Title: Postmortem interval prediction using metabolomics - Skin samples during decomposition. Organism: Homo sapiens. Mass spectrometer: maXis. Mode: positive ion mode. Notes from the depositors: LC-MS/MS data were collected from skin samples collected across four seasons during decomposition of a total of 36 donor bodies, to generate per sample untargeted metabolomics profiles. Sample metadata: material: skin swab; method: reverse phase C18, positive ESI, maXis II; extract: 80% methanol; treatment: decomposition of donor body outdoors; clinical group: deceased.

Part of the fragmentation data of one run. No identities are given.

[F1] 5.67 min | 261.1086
{"productMz": [261.109,245.114,221.148,181.073,180.126,177.124,173.087,160.992,159.037,135.122,123.111],
 "rel": [100,5,5,7,9,7,7,10,6,9,8]}

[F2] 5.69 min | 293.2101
{"productMz": [291.175,291.105,259.124,257.182,255.211,241.196,231.206,219.160,215.788,193.122,191.103,175.156,166.130,165.130,165.113,163.116,133.100,119.934,111.044],
 "rel": [59,41,39,27,58,39,42,56,17,100,47,48,46,94,32,48,51,11,46]}

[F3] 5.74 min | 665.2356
{"productMz": [352.123,352.082,351.120,338.108,337.103],
 "rel": [17,5,100,10,48]}

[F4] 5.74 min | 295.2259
{"productMz": [293.210,293.126,289.102,279.238,279.201,277.178,266.214,249.127,233.230,197.163,189.166,188.118,179.089,177.123,157.092,153.091,151.114,151.097,109.103,97.068,95.080,95.060],
 "rel": [37,16,20,100,16,40,18,15,15,13,19,21,29,16,22,17,21,21,14,22,20,16]}

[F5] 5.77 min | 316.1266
{"productMz": [279.227,150.062,149.059,105.033],
 "rel": [6,12,100,12]}

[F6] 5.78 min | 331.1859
{"productMz": [331.183,313.281,269.179,267.258,251.193,247.209,234.110,215.065,209.108,193.125,163.073,163.053,150.062,149.059,141.162,125.050,119.057,106.041,105.036,105.016,97.102,95.082],
 "rel": [100,12,9,6,9,7,6,7,8,12,7,7,8,76,14,9,8,10,9,7,13,10]}

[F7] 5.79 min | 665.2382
{"productMz": [663.436,663.385,645.397,366.130,353.209,352.125,352.089,351.113,351.061,349.189,339.172,338.132,338.090,337.105,337.060,333.195,321.214,279.138,261.224,169.113,165.110,93.064],
 "rel": [34,45,14,12,19,31,20,91,13,23,13,17,20,100,23,22,14,19,15,14,13,15]}

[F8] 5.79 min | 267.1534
{"productMz": [267.153,265.259,265.232,251.182,250.221,239.096,232.202,231.212,205.196,179.139,170.130,162.957,161.133,141.128,137.095,133.095,105.087,105.064,95.088],
 "rel": [100,16,11,17,11,4,15,10,17,22,15,14,20,16,19,20,20,18,25]}

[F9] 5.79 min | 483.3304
{"productMz": [481.332,481.246,467.299,466.322,465.308,464.343,448.310,447.329,429.301,417.034,377.224,350.223,342.229,333.226,332.176,296.238,268.040,225.086,224.163,189.136,125.099,125.066],
 "rel": [63,60,38,40,100,39,52,41,75,42,35,37,34,34,31,35,32,34,39,51,45,35]}

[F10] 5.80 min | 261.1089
{"productMz": [261.109,259.284,259.217,259.164,254.064,241.271,227.033,219.049,109.056],
 "rel": [100,24,9,9,11,7,12,6,5]}

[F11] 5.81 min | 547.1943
{"productMz": [545.337,544.304,527.332,459.349,431.263,431.160,424.267,400.259,365.148,338.119,338.090,337.101,337.037,277.165,274.166,237.153,233.069,175.094,173.106,169.030,107.051,95.054],
 "rel": [32,6,7,6,6,5,8,5,7,13,12,100,7,10,6,7,11,7,7,6,7,7]}

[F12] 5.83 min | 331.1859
{"productMz": [331.183,329.172,295.302,291.795,291.684,289.158,277.116,273.152,271.232,265.094,260.127,243.073,215.052,209.141,183.077,179.141,173.078,171.134,170.116,150.038,149.062,139.041],
 "rel": [100,9,7,7,7,7,10,15,23,7,7,11,9,8,10,8,9,9,8,17,81,7]}

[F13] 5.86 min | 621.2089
{"productMz": [619.410,619.329,618.328,601.343,558.017,433.277,425.275,365.254,365.142,338.105,337.106,337.022,319.220,251.135,245.950,239.127,211.113,209.922,191.115,166.076,133.077,122.070],
 "rel": [8,8,8,7,7,7,7,6,9,28,100,9,7,7,8,7,7,9,10,7,7,6]}

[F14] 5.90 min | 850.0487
{"productMz": [847.516,809.022,808.981,807.993,770.497,675.968,594.251,593.215,529.310,514.432,495.230,460.995,431.941,375.127,369.182,365.131,317.246,258.276,254.955,248.914,245.957,209.942],
 "rel": [10,20,10,100,9,21,7,8,8,10,8,8,6,6,6,10,6,7,7,8,8,6]}

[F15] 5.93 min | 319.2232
{"productMz": [317.222,317.157,301.248,273.223,255.171,245.066,213.129,183.106,176.991,152.077,150.133,111.079],
 "rel": [92,27,64,62,85,48,62,55,77,70,21,100]}

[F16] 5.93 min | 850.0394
{"productMz": [850.051,809.014,808.002,807.866,790.031,675.975,563.936,544.936,543.937,509.251,453.953,431.945,419.249,388.972,353.196,331.190,319.931,299.919,297.927,279.168,260.917,165.092],
 "rel": [35,24,100,7,8,11,9,7,11,8,7,8,8,7,7,7,11,8,7,8,11,7]}

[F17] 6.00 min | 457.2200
{"productMz": [437.335,437.303,333.131,319.163,292.156,291.157,287.193,267.150,266.148,265.141,255.091,248.130,225.043,219.119,179.144,175.086,159.080,149.100,149.046,131.087,121.038,100.085],
 "rel": [27,23,23,32,25,100,23,24,27,60,20,30,23,21,23,23,35,24,22,29,24,27]}

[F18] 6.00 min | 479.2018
{"productMz": [479.204,477.343,477.297,476.339,462.366,461.358,443.309,443.285,342.195,305.240,291.225,251.161,248.111,211.103,190.132,187.153,163.042,137.072,133.108,133.082,111.112,89.063],
 "rel": [100,15,16,12,12,12,13,13,16,13,18,15,15,13,12,13,13,14,18,11,16,17]}

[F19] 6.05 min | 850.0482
{"productMz": [850.056,808.990,808.003,807.850,718.284,695.992,676.976,675.994,675.964,655.938,635.965,563.982,543.987,535.324,481.967,422.305,338.089,319.926,317.857,299.940,297.941,228.911],
 "rel": [26,20,100,10,6,7,6,12,11,7,9,13,6,7,8,7,8,17,6,7,6,6]}

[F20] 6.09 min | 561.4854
{"productMz": [561.479,559.417,559.350,525.469,483.348,464.269,419.367,416.327,415.219,392.652,352.333,333.269,228.140,227.129,207.087,191.083,173.149,153.064,151.149,137.138,125.115,109.105],
 "rel": [100,13,16,13,16,15,11,14,13,13,20,14,11,22,11,12,12,15,17,13,13,13]}

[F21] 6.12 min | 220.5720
{"productMz": [215.023,212.972,197.010,193.083,178.996,178.973,165.135,164.085,163.071,106.035,105.032],
 "rel": [28,15,11,15,25,14,5,8,62,20,100]}

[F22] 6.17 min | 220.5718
{"productMz": [215.022,178.938,173.961,163.075,163.033,105.032],
 "rel": [62,18,8,96,10,100]}

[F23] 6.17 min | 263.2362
{"productMz": [247.211,246.230,246.166,245.221,207.182,193.122,189.159,180.134,179.187,175.145,175.105,161.102,135.115,121.104,106.071,105.061,95.085,83.098],
 "rel": [27,20,19,100,22,19,18,16,17,19,24,21,26,24,28,26,24,8]}

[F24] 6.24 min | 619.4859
{"productMz": [617.876,617.403,617.368,337.103,327.209,323.230,322.241,322.190,321.238,321.165,318.220,291.219,247.208,177.111,133.086,117.080,89.050,85.100],
 "rel": [10,6,12,7,6,5,25,4,100,4,4,7,7,20,5,4,7,4]}

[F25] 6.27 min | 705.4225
{"productMz": [703.446,703.416,702.924,451.220,366.129,365.133,247.207,221.133,184.074,177.112,165.096,133.087,89.059],
 "rel": [8,7,4,4,13,100,5,6,5,5,6,10,5]}

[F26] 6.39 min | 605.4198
{"productMz": [605.419,603.376,603.315,602.807,445.368,427.362,375.179,365.138,320.229,319.223,319.181,309.196,309.162,308.199,307.221,307.171,297.255,229.157,177.109,163.075,133.089,88.047],
 "rel": [100,8,4,3,14,5,3,4,7,28,5,3,3,3,31,5,3,3,5,6,3,3]}

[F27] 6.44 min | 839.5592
{"productMz": [839.567,837.553,837.467,837.438,837.339,836.624,836.566,836.485,835.602,705.460,575.405,545.321,545.259,541.269,540.316,391.314,365.124,322.253,320.204,287.167,175.086,113.137],
 "rel": [100,7,2,2,1,1,1,1,3,1,2,1,1,1,1,1,2,1,1,1,1,1]}

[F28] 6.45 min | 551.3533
{"productMz": [551.353,549.375,531.271,465.233,393.226,371.243,371.182,275.210,269.266,246.108,234.091,233.117,233.078,227.252,227.126,222.166,199.085,192.157,171.067,147.048,134.038,133.081],
 "rel": [100,5,4,5,4,10,4,4,4,3,3,3,5,4,3,3,4,4,6,3,3,10]}

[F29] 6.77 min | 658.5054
{"productMz": [658.497,656.508,656.427,641.498,598.459,597.451,597.380,459.281,445.218,428.275,384.251,321.239,311.250,277.109,221.142,189.090,185.125,177.112,133.081,121.108,117.088,113.133],
 "rel": [100,18,10,19,9,30,9,13,10,10,11,10,10,9,21,9,12,44,18,9,9,9]}

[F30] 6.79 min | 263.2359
{"productMz": [245.226,245.192,223.141,189.158,179.176,163.154,147.120,123.121,99.081],
 "rel": [100,56,40,52,41,45,66,80,51]}

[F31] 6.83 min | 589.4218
{"productMz": [589.421,587.417,587.363,586.451,531.375,427.332,413.378,412.366,411.358,410.351,410.273,409.347,395.376,380.297,303.218,299.147,263.219,228.163,173.098,159.063,145.056,109.107],
 "rel": [100,2,3,2,2,5,4,3,4,17,3,33,3,2,2,2,2,2,4,2,3,2]}

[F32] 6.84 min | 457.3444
{"productMz": [457.345,455.352,455.333,449.793,449.265,442.340,437.380,365.288,327.152,325.083,318.907,284.231,265.267,254.248,219.137,193.121,177.092,159.079,154.087,131.162,125.087,119.076],
 "rel": [100,3,3,2,3,2,3,3,4,2,2,4,3,3,3,3,3,3,2,2,3,3]}

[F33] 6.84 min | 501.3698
{"productMz": [501.372,499.309,498.332,484.432,484.344,481.394,459.255,443.336,443.282,323.264,319.116,311.245,287.231,279.235,275.204,271.165,269.198,255.132,248.202,233.073,231.261,195.109],
 "rel": [100,4,1,2,2,1,1,3,1,1,2,1,2,3,2,1,2,1,2,1,2,2]}

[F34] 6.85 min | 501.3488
{"productMz": [501.348,499.357,499.279,481.261,465.298,443.314,368.279,337.167,297.223,295.309,253.056,251.184,245.130,227.115,227.068,222.134,208.139,197.117,182.129,159.079,112.124,95.088],
 "rel": [100,4,2,2,1,2,2,1,1,2,2,2,1,1,1,2,2,1,1,2,2,2]}

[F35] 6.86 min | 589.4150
{"productMz": [589.420,587.445,587.391,587.341,574.322,573.466,551.273,549.394,427.353,426.331,411.376,410.318,409.326,391.325,377.166,347.131,315.244,249.149,148.078,121.106,119.087,97.092],
 "rel": [100,4,3,3,2,2,2,2,3,2,3,3,3,2,2,2,2,2,2,2,3,2]}

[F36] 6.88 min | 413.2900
{"productMz": [413.295,411.305,409.700,397.374,394.350,377.320,371.303,367.349,355.288,315.158,311.284,300.255,287.175,283.228,243.205,241.163,239.188,231.062,229.171,217.119,123.092,95.087],
 "rel": [100,4,2,2,2,4,2,2,4,4,3,3,3,2,3,3,2,2,3,2,2,3]}

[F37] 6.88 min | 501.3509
{"productMz": [499.366,499.188,499.167,498.435,468.356,460.312,459.278,408.220,299.237,275.194,233.109,229.166,227.070,201.131,184.141,173.091,152.078,125.064,125.046,117.090,111.074,95.053],
 "rel": [100,51,51,40,44,44,65,46,42,49,40,46,40,49,43,46,51,39,39,77,45,40]}

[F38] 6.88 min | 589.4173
{"productMz": [587.471,587.423,587.385,586.480,550.410,469.343,450.135,435.341,429.403,351.172,333.151,319.221,317.180,311.180,291.203,248.138,247.083,238.146,191.049,177.117,163.070,158.109],
 "rel": [41,52,100,33,37,33,39,34,33,37,49,38,33,38,41,35,32,39,34,38,88,37]}

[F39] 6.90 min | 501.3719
{"productMz": [501.374,499.372,499.296,499.158,498.311,413.273,409.206,343.089,309.158,265.168,262.111,260.154,259.156,243.148,209.111,181.033,178.166,175.133,160.114,133.084,118.095,117.090],
 "rel": [100,5,2,2,2,2,2,2,3,2,2,2,2,2,2,2,2,3,3,2,2,2]}

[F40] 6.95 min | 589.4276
{"productMz": [589.428,587.398,587.353,543.405,493.268,463.313,430.332,409.355,407.192,397.340,387.244,333.153,328.326,309.108,269.225,213.154,211.086,209.126,209.098,191.110,167.063,163.148],
 "rel": [100,5,3,2,2,2,3,2,2,4,2,2,2,2,2,2,2,2,2,3,2,2]}

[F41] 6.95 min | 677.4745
{"productMz": [677.476,419.231,391.222,389.253,388.251,367.145,366.143,365.137,363.272,355.284,355.235,340.223,339.112,338.110,338.087,337.100,335.173,289.142,245.148,232.126,201.171,191.109],
 "rel": [100,3,3,3,3,9,10,65,4,9,5,5,3,7,4,28,3,3,3,3,3,4]}

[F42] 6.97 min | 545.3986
{"productMz": [545.397,508.349,487.298,431.225,376.189,375.167,375.126,338.113,337.137,337.105,337.073,327.204,319.099,299.201,293.066,261.121,257.088,241.152,233.063,206.183,187.151,182.933],
 "rel": [100,2,6,3,2,3,3,2,2,5,3,2,2,2,2,2,2,2,2,2,2,2]}

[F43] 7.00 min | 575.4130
{"productMz": [575.418,573.399,573.346,573.214,557.414,453.248,411.353,397.381,393.343,383.363,367.284,366.138,365.147,365.082,339.058,337.110,336.999,261.115,259.101,233.060,165.097,150.064],
 "rel": [100,4,10,4,3,4,7,4,5,4,3,3,8,6,3,5,3,9,4,5,5,3]}

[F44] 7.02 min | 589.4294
{"productMz": [589.428,587.381,587.340,587.234,543.257,501.424,437.253,412.373,411.355,409.316,393.196,377.228,337.098,312.206,283.165,277.179,275.270,270.181,239.170,175.150,125.026,97.100],
 "rel": [100,6,7,4,4,4,4,7,8,4,5,4,5,5,4,6,4,4,4,5,4,4]}

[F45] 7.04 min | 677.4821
{"productMz": [677.480,675.428,366.133,365.133,355.285,338.104,337.101,337.035],
 "rel": [100,3,10,63,3,4,22,3]}

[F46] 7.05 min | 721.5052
{"productMz": [721.500,719.429,719.299,718.503,674.227,493.340,445.068,417.273,407.261,405.264,393.213,389.226,365.136,361.204,337.076,334.234,319.111,275.196,212.069,196.140,165.098,151.110],
 "rel": [100,6,6,8,7,7,5,6,6,6,7,6,12,6,7,6,5,6,7,6,6,6]}

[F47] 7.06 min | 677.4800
{"productMz": [677.483,675.455,675.410,643.461,409.265,366.148,366.126,366.066,365.135,338.274,338.101,337.105,337.048,337.015,252.083,251.122,173.112],
 "rel": [95,7,6,5,5,11,10,7,100,4,15,50,4,6,4,5,5]}

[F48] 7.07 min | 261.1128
{"productMz": [261.111,229.128,225.148,175.150,125.072,123.110],
 "rel": [100,9,6,10,13,12]}

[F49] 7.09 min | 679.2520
{"productMz": [677.487,677.451,677.385,367.148,366.144,366.117,365.134,365.069,338.099,337.100],
 "rel": [18,19,7,4,17,7,100,7,6,41]}

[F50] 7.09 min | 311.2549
{"productMz": [311.251,293.211,293.171,293.122,275.269,265.234,251.273,239.228,227.201,181.166,139.114,129.145,121.086,96.089,91.057],
 "rel": [100,9,10,9,12,13,12,14,12,15,17,4,4,17,10]}

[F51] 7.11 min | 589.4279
{"productMz": [589.426,587.374,586.376,571.432,519.386,475.219,415.242,411.351,393.366,386.223,337.103,327.239,327.193,319.153,307.280,279.081,263.223,256.263,229.145,189.111,181.056,123.083],
 "rel": [100,6,3,3,3,3,2,6,6,3,4,3,2,3,2,3,3,3,2,3,3,3]}

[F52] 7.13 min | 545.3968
{"productMz": [545.397,543.390,405.267,389.259,379.154,373.264,362.365,349.256,337.104,337.014,331.180,303.153,275.195,264.276,245.108,235.149,191.164,178.169,175.146,135.081,117.092,101.095],
 "rel": [100,3,2,3,2,2,2,2,13,2,2,2,2,3,2,2,3,2,3,3,2,2]}

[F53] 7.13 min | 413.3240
{"productMz": [413.321,411.347,411.304,398.331,395.360,393.345,393.303,300.266,297.254,287.267,281.246,276.204,259.160,235.117,211.146,201.119,179.071,172.950,169.105,137.138,135.119,109.100],
 "rel": [100,6,6,3,2,4,2,2,2,2,3,2,2,2,2,2,2,2,2,2,2,2]}

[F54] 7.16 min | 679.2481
{"productMz": [677.457,677.364,677.310,677.231,677.111,676.416,620.390,433.249,421.199,383.147,366.138,366.079,365.135,365.072,350.212,338.108,337.104,184.075,181.090,165.083],
 "rel": [44,5,6,6,5,6,4,5,4,4,27,5,100,8,4,13,46,5,4,4]}

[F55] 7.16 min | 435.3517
{"productMz": [433.305,418.344,417.333,415.297,400.333,399.323,399.268,381.312,363.302,305.239,239.146,205.204,193.115,186.134,173.078,159.125,151.068,141.122,133.088,109.103,108.080,95.089],
 "rel": [22,54,100,15,39,94,16,20,12,18,32,13,15,14,12,14,15,16,13,16,13,16]}

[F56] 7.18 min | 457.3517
{"productMz": [457.351,455.358,441.362,439.237,369.316,326.294,325.284,302.218,295.186,276.284,269.236,267.237,245.224,243.203,226.076,219.170,185.122,161.136,149.055,111.109,99.078,95.082],
 "rel": [100,17,6,5,4,4,11,7,4,4,6,4,12,4,5,6,5,5,6,4,4,4]}

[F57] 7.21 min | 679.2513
{"productMz": [677.470,677.240,676.494,676.426,661.457,555.215,460.147,367.140,366.140,365.136,365.068,353.273,350.262,349.262,347.173,338.116,338.080,337.102,268.225,205.118,172.116,150.060],
 "rel": [27,11,5,5,7,5,5,13,23,100,10,11,5,8,5,12,5,64,5,5,6,5]}

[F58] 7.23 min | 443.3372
{"productMz": [443.331,441.368,441.316,427.311,425.319,423.344,409.354,395.297,331.232,307.271,300.212,255.081,243.129,225.163,208.171,206.198,201.169,189.163,181.101,175.112,173.127,95.087],
 "rel": [100,13,17,9,13,9,8,10,8,8,8,8,9,13,8,9,13,9,8,8,8,14]}

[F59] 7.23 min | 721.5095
{"productMz": [721.510,719.489,718.525,718.436,701.451,658.392,512.161,477.346,423.261,422.197,410.293,395.816,383.357,375.194,338.084,269.117,237.144,215.129,201.066,187.121,172.067,119.085],
 "rel": [100,5,4,6,6,5,4,5,5,4,4,4,4,4,5,4,4,4,5,5,5,5]}

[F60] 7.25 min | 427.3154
{"productMz": [427.310,411.346,410.336,409.362,393.361,382.300,381.317,381.269,356.183,299.264,271.172,260.204,253.212,246.138,243.172,243.137,233.202,188.114,180.146,155.057,98.983,93.073],
 "rel": [100,12,7,6,6,7,10,7,5,6,6,6,6,5,6,6,6,6,6,6,5,5]}
